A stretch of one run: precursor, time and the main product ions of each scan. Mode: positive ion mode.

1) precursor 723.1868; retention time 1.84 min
#ProductMz|rel. int.
240.022|6
243.018|5
261.028|46
279.038|21
291.037|12
321.049|35
333.049|6
351.060|14
381.070|49
399.081|49
441.091|100

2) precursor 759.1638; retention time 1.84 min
#ProductMz|rel. int.
261.028|61
273.028|5
279.039|24
291.036|6
299.184|6
321.050|43
336.694|11
336.749|7
351.060|14
381.069|36
399.082|29
417.046|100
435.057|16
441.036|10
441.091|81
620.870|7
745.692|9

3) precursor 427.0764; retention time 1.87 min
#ProductMz|rel. int.
170.996|7
177.007|5
189.007|9
201.007|13
219.018|9
243.018|17
261.028|100
265.023|12
273.026|4
279.038|45
291.038|21
291.841|3
293.865|4
309.050|7
321.051|35
333.048|6
351.060|4
427.076|18

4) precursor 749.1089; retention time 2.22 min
#ProductMz|rel. int.
161.011|3
201.007|5
219.017|21
237.027|11
247.013|4
265.024|5
287.008|10
311.007|3
329.018|4
336.716|3
336.751|4
371.029|53
389.039|100
417.033|22
431.089|3
541.049|21
619.374|3
745.779|4

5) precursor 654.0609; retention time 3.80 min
#ProductMz|rel. int.
127.039|7
277.034|100
278.038|36
279.039|30
303.013|16
304.017|5
305.018|5
376.981|3
394.991|9
454.992|4
465.067|5
466.070|5
467.072|12
473.002|4
503.013|3

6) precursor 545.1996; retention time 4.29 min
#ProductMz|rel. int.
51.912|5
51.938|6
63.020|6
109.957|7
153.018|47
277.037|11
303.013|27
341.651|8
394.994|7
545.192|100

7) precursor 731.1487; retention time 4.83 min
#ProductMz|rel. int.
81.034|5
153.019|15
221.009|5
247.061|11
271.061|10
409.096|6
411.105|5
433.077|7
435.110|4
487.050|6
539.139|18
543.113|7
561.122|100
641.180|4
721.958|4

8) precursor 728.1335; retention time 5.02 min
#ProductMz|rel. int.
199.060|17
221.008|36
222.012|18
277.034|100
277.070|13
278.038|64
279.039|50
303.013|23
304.017|15
321.024|22
322.027|18
323.029|13
465.067|17
466.070|25
467.070|40
539.139|20
540.145|24
541.146|76

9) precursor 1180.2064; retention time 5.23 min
#ProductMz|rel. int.
109.029|4
153.018|100
275.018|5
277.034|12
293.030|3
303.013|34
321.024|6
336.673|8
429.049|5
841.137|7
993.154|20

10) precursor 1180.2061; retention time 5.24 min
#ProductMz|rel. int.
153.018|100
157.047|4
221.007|6
257.075|3
277.035|20
277.064|5
293.026|5
303.014|33
321.024|9
331.355|3
428.502|4
627.403|4
700.336|4
867.976|4
894.915|4
993.154|18
1005.240|5
1029.766|4

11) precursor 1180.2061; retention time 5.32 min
#ProductMz|rel. int.
109.029|11
153.018|100
221.008|18
275.019|21
277.034|75
277.064|9
293.029|8
303.013|79
321.024|16
339.038|7
395.097|8
424.803|6
429.045|7
447.056|7
487.302|5
746.195|6
841.143|40
993.153|18

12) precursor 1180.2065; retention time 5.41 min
#ProductMz|rel. int.
109.029|12
153.018|63
221.008|18
259.024|8
277.034|100
277.067|7
293.029|8
303.014|81
321.025|26
336.670|10
336.709|12
339.034|8
429.046|16
447.058|10
455.024|10
745.689|7
841.146|62
993.153|28

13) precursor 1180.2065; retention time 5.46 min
#ProductMz|rel. int.
109.029|11
127.039|7
153.018|100
221.008|19
257.034|5
259.024|7
275.019|8
277.035|72
277.070|15
303.014|60
321.025|23
339.035|11
429.049|12
455.025|10
778.631|5
841.146|49
993.155|26
1045.704|6

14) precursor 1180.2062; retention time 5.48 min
#ProductMz|rel. int.
109.029|12
153.018|88
221.008|25
275.020|10
277.034|100
277.067|12
293.029|10
303.014|88
321.024|35
336.718|13
336.759|16
339.035|12
429.049|12
447.054|14
455.030|13
745.700|10
841.144|64
993.153|24

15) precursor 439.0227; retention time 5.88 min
#ProductMz|rel. int.
273.040|4
316.973|5
336.816|4
342.955|6
344.968|11
356.968|10
362.980|16
374.980|73
388.959|47
392.990|56
397.996|100
416.006|21
439.023|6

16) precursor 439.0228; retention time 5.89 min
#ProductMz|rel. int.
272.697|4
316.973|5
334.984|4
336.752|6
336.789|7
342.954|7
344.969|13
356.971|6
362.980|13
374.936|6
374.980|84
388.958|48
392.990|64
397.995|100
416.007|16
439.020|8

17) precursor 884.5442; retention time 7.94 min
#ProductMz|rel. int.
474.206|3
517.223|3
530.233|2
533.217|17
534.225|8
545.218|32
546.222|3
547.234|11
548.238|3
562.257|6
574.222|4
605.239|34
606.246|28
607.254|8
608.258|5
852.517|8
866.524|2
884.544|100

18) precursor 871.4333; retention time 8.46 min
#ProductMz|rel. int.
198.968|9
240.028|9
262.930|13
298.952|21
313.273|61
320.679|7
333.151|100
335.258|41
354.977|23
372.988|46
407.187|16
533.256|19
584.235|8
592.271|16
593.275|24
611.217|45
615.191|19
633.203|21

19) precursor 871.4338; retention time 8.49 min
#ProductMz|rel. int.
198.968|12
229.060|8
298.952|16
313.275|51
333.151|100
335.258|28
336.698|12
336.737|21
336.971|15
354.979|22
372.988|47
407.189|17
457.673|9
518.921|9
528.674|8
611.218|48
615.192|17
633.201|13

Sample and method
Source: Cunonia capensis
MS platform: Orbitrap Fusion
Sample: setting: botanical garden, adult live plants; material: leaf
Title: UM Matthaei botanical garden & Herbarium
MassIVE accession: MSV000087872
